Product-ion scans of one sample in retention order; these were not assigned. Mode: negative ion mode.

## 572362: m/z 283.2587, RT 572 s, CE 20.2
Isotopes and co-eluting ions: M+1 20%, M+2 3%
major, over 20%: [283.258]
minor, up to 20%: [116.993,122.988,144.986,147.025,153.983,157.005,167.980,170.985,174.996,183.004,204.108,223.013,223.997,227.195,244.981,256.963,262.986,264.975,266.950,266.978,267.018]

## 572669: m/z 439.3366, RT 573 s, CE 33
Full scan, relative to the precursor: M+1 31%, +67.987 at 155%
major, over 20%: [160.838,169.155,171.096,185.114,279.225,297.237]
minor, up to 20%: [113.094,154.182,155.101,162.834,167.103,197.150,215.160,229.988,253.216,267.228,309.229,377.337,395.344,403.309,421.326,423.341]

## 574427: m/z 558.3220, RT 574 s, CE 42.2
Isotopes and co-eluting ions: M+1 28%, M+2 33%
major, over 20%: [283.260]
minor, up to 20%: [224.065,284.262]

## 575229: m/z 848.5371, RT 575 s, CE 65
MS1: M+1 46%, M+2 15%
major, over 20%: [325.178,326.181]
minor, up to 20%: [183.007,327.177]

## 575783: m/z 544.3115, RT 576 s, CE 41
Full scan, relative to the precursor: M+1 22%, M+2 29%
major, over 20%: [269.244]
minor, up to 20%: [168.039,224.062,270.247,492.338]

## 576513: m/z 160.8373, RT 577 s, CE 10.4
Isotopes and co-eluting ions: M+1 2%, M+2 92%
major, over 20%: [117.000,118.024,118.979,142.989,144.988,160.837]

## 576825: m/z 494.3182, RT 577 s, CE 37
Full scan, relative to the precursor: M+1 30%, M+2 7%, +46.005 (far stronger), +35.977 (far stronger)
major, over 20%: [269.243,270.244]
minor, up to 20%: [153.124,168.040,171.090,224.065,246.990,248.974,251.988,262.983,270.196,270.989,283.254,297.274,306.956,309.228,313.990,394.990,414.977,458.364,477.359,477.387]

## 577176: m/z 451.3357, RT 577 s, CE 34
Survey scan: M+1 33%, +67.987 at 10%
major, over 20%: [171.135,173.105,227.199,255.227,279.190,279.231,281.242,391.351,407.341,408.346,410.361,433.323,435.340,451.336]
minor, up to 20%: [251.196,254.979,256.233,295.220,364.977,375.320,389.336,409.360]

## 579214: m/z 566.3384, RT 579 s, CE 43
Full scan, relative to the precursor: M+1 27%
major, over 20%: [283.260]
minor, up to 20%: [152.992,168.039,224.064,281.243,284.263]

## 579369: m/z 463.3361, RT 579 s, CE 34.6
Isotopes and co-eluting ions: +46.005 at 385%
major, over 20%: [113.093,127.109,139.105,140.007,157.083,167.102,168.039,195.171,196.034,239.232,241.173,242.179,243.190,267.265,279.229,349.265,350.272,377.239,419.343,421.360,447.338,448.344]

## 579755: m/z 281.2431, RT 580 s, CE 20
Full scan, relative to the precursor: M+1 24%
major, over 20%: [281.243]
minor, up to 20%: [111.002,116.991,128.987,132.985,150.995,178.001,178.985,182.982,190.955,193.001,196.004,201.012,202.991,210.065,216.986,219.003,222.993,225.009,240.987,262.988,265.250]

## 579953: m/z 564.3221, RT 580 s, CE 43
major, over 20%: [283.259]
minor, up to 20%: [152.992,168.039,224.064,279.227,281.243,282.245]

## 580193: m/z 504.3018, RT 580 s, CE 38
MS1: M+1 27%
major, over 20%: [283.259]
minor, up to 20%: [152.992,168.038,224.065,279.227,281.243]

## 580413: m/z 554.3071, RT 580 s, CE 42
major, over 20%: [283.259]
minor, up to 20%: [152.992,168.039,224.065,279.227,281.243]

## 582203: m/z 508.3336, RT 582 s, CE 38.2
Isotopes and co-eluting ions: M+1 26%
major, over 20%: [283.260,284.262]
minor, up to 20%: [152.991,224.065]

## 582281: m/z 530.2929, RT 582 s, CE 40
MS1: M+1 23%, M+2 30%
major, over 20%: [255.228]
minor, up to 20%: [168.039,224.063,256.231]

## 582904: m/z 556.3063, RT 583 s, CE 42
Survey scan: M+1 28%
major, over 20%: [283.260]
minor, up to 20%: [224.064,281.243,284.262]

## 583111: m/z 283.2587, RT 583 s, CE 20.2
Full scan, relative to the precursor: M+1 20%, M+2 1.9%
major, over 20%: [283.258]
minor, up to 20%: [102.998,142.983,168.986,174.997,178.990,182.996,184.015,194.981,200.957,204.983,214.991,218.982,226.983,239.214,240.983,244.176,244.984,246.977,265.239,266.983,267.001]

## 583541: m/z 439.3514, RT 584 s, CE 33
major, over 20%: [141.124,160.836,171.097,185.114,186.116,279.227,281.242]
minor, up to 20%: [141.088,152.994,159.098,169.153,187.130,215.163,269.203,280.234,282.247,297.237,298.241,309.239,377.334,395.348,421.325]

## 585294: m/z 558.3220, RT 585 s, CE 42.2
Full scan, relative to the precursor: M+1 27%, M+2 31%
major, over 20%: [283.260,284.262]
minor, up to 20%: [168.038,224.065]

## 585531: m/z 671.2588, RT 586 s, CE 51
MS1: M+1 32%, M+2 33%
major, over 20%: [102.956,106.951,114.994,129.016,135.002,142.987,162.829,192.987,228.974,260.970,297.239,306.960,335.004,382.996,386.977,407.961,413.026,417.304,430.971,468.980,504.979,543.966]

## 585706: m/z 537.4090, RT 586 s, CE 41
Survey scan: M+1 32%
major, over 20%: [255.228]
minor, up to 20%: [168.039,224.065,256.231,315.248,475.410,519.397]

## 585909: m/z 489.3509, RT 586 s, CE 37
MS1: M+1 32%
major, over 20%: [109.063,113.092,168.039,171.099,195.102,210.857,279.225,319.256,345.271,347.288,361.243,373.265,375.284,376.284,403.251,427.349,429.363,448.377,472.342,473.358,474.343,489.348]

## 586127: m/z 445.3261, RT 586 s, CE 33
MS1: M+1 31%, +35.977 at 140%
major, over 20%: [162.835,164.831,223.165,278.983,279.228,383.326,401.335,403.350,404.355,427.312,429.329]
minor, up to 20%: [113.055,127.073,137.130,169.146,171.098,277.207,319.194,348.978,385.308,393.332,445.327]

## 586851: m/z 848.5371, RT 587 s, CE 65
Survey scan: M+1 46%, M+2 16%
major, over 20%: [325.178,326.181]
minor, up to 20%: [183.007,327.176]

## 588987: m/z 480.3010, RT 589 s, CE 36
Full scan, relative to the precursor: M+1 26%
major, over 20%: [255.228]
minor, up to 20%: [122.983,152.994,168.038,224.062,256.232,257.237,283.259]

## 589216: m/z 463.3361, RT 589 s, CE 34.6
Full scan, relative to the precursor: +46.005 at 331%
major, over 20%: [127.110,139.109,140.009,141.125,195.170,196.031,241.175,241.211,251.199,267.264,279.225,295.224,297.235,401.332,403.348,405.323,419.346,421.363,422.365,423.375,447.343,449.355]

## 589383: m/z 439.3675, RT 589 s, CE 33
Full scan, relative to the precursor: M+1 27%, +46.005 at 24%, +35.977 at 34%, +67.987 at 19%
major, over 20%: [141.125,185.114,279.226,281.241]
minor, up to 20%: [113.095,139.111,141.089,142.128,159.098,160.837,171.099,172.103,186.118,187.129,192.814,271.225,282.247,297.236,298.241,309.236,423.337,439.371]

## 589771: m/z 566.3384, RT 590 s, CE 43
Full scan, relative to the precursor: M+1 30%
major, over 20%: [283.260]
minor, up to 20%: [168.039,224.065,284.262]

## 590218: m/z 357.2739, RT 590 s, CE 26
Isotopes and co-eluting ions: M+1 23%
major, over 20%: [112.972,117.010,117.042,145.060,171.035,177.157,184.019,203.010,219.984,244.961,254.981,268.972,270.975,274.014,296.992,313.058,313.280,320.968,325.271,338.949,338.986,357.274]

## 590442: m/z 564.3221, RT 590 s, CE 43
major, over 20%: [283.259]
minor, up to 20%: [168.039,224.065,279.227,281.243,282.246]

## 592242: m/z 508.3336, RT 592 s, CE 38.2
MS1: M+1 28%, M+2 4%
major, over 20%: [283.260,284.263]
minor, up to 20%: [168.039,224.064]

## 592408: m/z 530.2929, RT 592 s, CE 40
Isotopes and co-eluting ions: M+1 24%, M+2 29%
major, over 20%: [255.228]
minor, up to 20%: [224.064,256.231]

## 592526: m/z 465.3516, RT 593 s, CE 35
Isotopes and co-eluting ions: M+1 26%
major, over 20%: [263.232,279.228,421.362,423.376,449.357,450.360]
minor, up to 20%: [113.095,141.124,169.119,187.130,215.160,251.193,253.216,269.207,281.243,297.240,405.365,406.370,422.363,424.380,447.339,465.348]

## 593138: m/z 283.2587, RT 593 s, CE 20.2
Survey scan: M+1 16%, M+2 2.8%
major, over 20%: [283.259]
minor, up to 20%: [100.995,116.992,132.984,157.000,172.999,178.989,179.005,180.980,202.989,203.008,214.982,216.981,219.018,222.997,225.193,240.232,241.097,246.974,265.251,266.006]

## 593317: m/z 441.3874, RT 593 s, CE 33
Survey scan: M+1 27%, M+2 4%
major, over 20%: [141.126,160.838,281.244,441.387]
minor, up to 20%: [139.112,162.834,164.049,171.100,185.112,186.110,188.133,205.152,256.958,272.992,282.246,297.240,298.243,305.244,383.325,385.301,401.331,427.313]

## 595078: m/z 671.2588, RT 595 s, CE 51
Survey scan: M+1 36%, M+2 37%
major, over 20%: [146.860,148.949,204.981,304.997,318.975,333.021,391.980,401.082,418.963,440.004,444.982,489.992,505.962,514.873]
minor, up to 20%: [147.151,198.997,473.220,476.974,543.643]

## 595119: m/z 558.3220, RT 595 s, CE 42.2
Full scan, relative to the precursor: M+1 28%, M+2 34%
major, over 20%: [283.260,284.262]
minor, up to 20%: [152.992,168.038,224.065]

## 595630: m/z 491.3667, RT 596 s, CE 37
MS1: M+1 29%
major, over 20%: [111.077,113.094,167.139,168.039,169.156,215.159,223.166,241.169,249.182,267.188,269.243,271.225,375.284,377.299,405.271,432.384,447.380,449.392,473.354,475.372,477.366,491.371]

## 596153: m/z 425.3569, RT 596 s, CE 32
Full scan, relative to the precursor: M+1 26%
major, over 20%: [363.356,407.345,408.350,425.354]
minor, up to 20%: [122.971,127.107,142.988,147.042,149.187,164.063,171.096,281.228,297.240,319.026,363.309,364.298,364.361,366.971,369.273,370.278,408.390]

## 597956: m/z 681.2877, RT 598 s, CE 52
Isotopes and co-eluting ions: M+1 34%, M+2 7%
major, over 20%: [111.077,148.995,204.925,205.151,285.122,287.056,298.991,314.983,327.988,340.978,347.080,355.164,385.167,386.978,401.972,404.991,417.120,428.966,447.131,653.249,653.283,654.282]

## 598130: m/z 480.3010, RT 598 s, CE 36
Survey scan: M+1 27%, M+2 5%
major, over 20%: [255.228,256.232]
minor, up to 20%: [152.992,168.022,168.038,224.063,255.186,283.258,284.261]

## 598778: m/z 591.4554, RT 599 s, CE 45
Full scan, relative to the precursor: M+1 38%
major, over 20%: [171.098,201.109,211.128,212.130,277.210,279.225,309.273,389.336,555.432,573.442,575.457,591.449]
minor, up to 20%: [125.095,127.108,139.108,185.115,224.063,307.257,310.280,443.347,447.339,574.450]

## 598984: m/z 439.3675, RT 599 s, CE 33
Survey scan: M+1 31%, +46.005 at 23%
major, over 20%: [141.125,185.114,281.243]
minor, up to 20%: [100.077,111.079,127.108,139.109,158.845,160.840,171.099,186.117,197.150,215.159,279.227,282.197,282.246,297.237,298.241,309.239,395.341,402.970,439.370]

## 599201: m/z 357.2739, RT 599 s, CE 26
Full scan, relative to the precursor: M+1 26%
major, over 20%: [104.994,108.081,166.989,172.995,191.095,192.989,195.019,210.982,224.994,254.980,269.019,269.243,278.961,279.025,280.230,287.182,292.980,313.004,318.994,328.978,340.977,357.274]

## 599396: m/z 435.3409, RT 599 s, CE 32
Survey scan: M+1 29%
major, over 20%: [152.992,185.112,373.341,391.352,392.351,417.328,419.344]
minor, up to 20%: [116.068,118.979,139.108,141.124,171.099,205.156,217.001,279.229,297.236,374.347,375.355,393.366,418.331,420.349,435.338]

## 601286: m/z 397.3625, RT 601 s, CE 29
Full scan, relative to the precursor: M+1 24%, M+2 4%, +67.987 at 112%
major, over 20%: [397.362]
minor, up to 20%: [111.022,120.049,136.999,169.147,174.216,182.024,202.987,237.206,264.991,283.200,294.980,325.221,337.195,338.183,339.193,340.978,378.978,379.317,379.345,380.349,395.344]

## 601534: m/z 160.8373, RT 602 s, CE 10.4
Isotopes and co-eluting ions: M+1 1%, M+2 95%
major, over 20%: [118.024,143.863]

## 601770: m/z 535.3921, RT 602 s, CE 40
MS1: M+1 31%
major, over 20%: [297.237,315.249,333.274,475.408,501.387,519.397]
minor, up to 20%: [115.037,141.125,171.098,201.104,223.167,239.161,279.228,295.223,311.291,313.233,334.275,476.414,493.418,502.393,520.401,535.395]

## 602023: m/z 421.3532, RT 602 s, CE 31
major, over 20%: [205.155,279.228,281.241,363.355,405.332,407.346]
minor, up to 20%: [205.129,206.159,263.236,280.230,281.275,282.245,359.327,361.340,362.341,377.339,379.351,380.355,403.318,406.311,406.335,421.358]

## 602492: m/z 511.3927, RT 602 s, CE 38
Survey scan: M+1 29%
major, over 20%: [169.156,197.150,215.160,279.229,281.242,297.237,315.248,316.252]
minor, up to 20%: [125.089,127.110,141.125,170.158,171.101,224.065,227.196,251.200,264.985,267.229,283.258,313.231,449.394,451.370]

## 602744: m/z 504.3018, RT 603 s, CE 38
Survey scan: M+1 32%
major, over 20%: [279.228,281.243,283.259]
minor, up to 20%: [152.992,168.039,224.064,280.230,282.244]

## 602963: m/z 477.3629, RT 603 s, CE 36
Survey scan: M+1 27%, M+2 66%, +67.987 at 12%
major, over 20%: [255.228]
minor, up to 20%: [168.040,224.065,256.231,281.243,283.258,441.387]

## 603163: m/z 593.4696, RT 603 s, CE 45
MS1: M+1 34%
major, over 20%: [171.096,277.211,279.227,281.240,295.222,297.239,309.272,311.290,315.246,557.446,558.454,575.456,576.460,593.470]
minor, up to 20%: [127.109,168.038,201.109,280.230,293.206,371.321,513.464,577.469]

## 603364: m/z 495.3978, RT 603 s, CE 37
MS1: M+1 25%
major, over 20%: [169.156,179.139,197.149,215.160,279.228,297.236,298.241,433.399,434.398,477.385,478.389]
minor, up to 20%: [155.104,170.160,185.108,213.143,214.146,216.166,261.215,280.227,299.246,379.310,451.405]

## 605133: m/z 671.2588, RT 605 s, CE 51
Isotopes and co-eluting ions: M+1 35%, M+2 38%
major, over 20%: [205.010,319.094,325.264,337.144,373.968,420.984,473.273,566.937,613.444,635.275,637.425]
minor, up to 20%: [201.199,256.981,330.983,367.155,385.974,559.083,577.953,615.452,635.589,636.284]

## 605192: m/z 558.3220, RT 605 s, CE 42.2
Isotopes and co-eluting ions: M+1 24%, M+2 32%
major, over 20%: [283.259]
minor, up to 20%: [152.992,168.039,224.065,284.262]

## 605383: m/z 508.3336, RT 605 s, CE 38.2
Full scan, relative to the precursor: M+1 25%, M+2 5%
major, over 20%: [283.259]
minor, up to 20%: [152.993,168.041,224.065,225.070,284.263]

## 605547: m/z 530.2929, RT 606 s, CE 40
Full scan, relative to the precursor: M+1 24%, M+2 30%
major, over 20%: [255.228]
minor, up to 20%: [224.065,256.231]

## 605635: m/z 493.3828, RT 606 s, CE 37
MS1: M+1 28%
major, over 20%: [169.155,179.140,180.144,197.151,215.160,225.182,225.218,251.232,271.222,279.227,281.245,289.247,295.221,297.236,307.259,449.392,450.393,475.374,476.372,477.369,477.390,493.381]

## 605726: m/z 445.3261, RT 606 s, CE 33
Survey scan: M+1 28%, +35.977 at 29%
major, over 20%: [162.836,279.227,387.360,401.332,403.352,404.352,405.367,429.331,430.333,431.345]
minor, up to 20%: [113.094,122.978,123.078,146.987,205.153,301.276,303.260,385.302,385.329,402.340,430.285,445.320]

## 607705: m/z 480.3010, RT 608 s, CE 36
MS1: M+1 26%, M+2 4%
major, over 20%: [255.229]
minor, up to 20%: [152.989,168.039,224.065,242.074,256.233,257.239,283.257,309.276]

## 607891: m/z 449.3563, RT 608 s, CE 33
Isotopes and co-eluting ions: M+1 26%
major, over 20%: [176.216,387.357,389.376,405.366,406.374,407.380,431.349,432.350,433.356,449.358]
minor, up to 20%: [125.090,138.030,167.105,181.116,195.131,204.091,227.193,255.225,279.223,387.339,405.318,434.363]

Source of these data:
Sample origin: Homo sapiens
Instrument: Agilent 6550 QTOF
Material: follicular fluid
Method: RPLC negative mode
This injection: fertility status: Control; sample source: Follicular fluid
Study: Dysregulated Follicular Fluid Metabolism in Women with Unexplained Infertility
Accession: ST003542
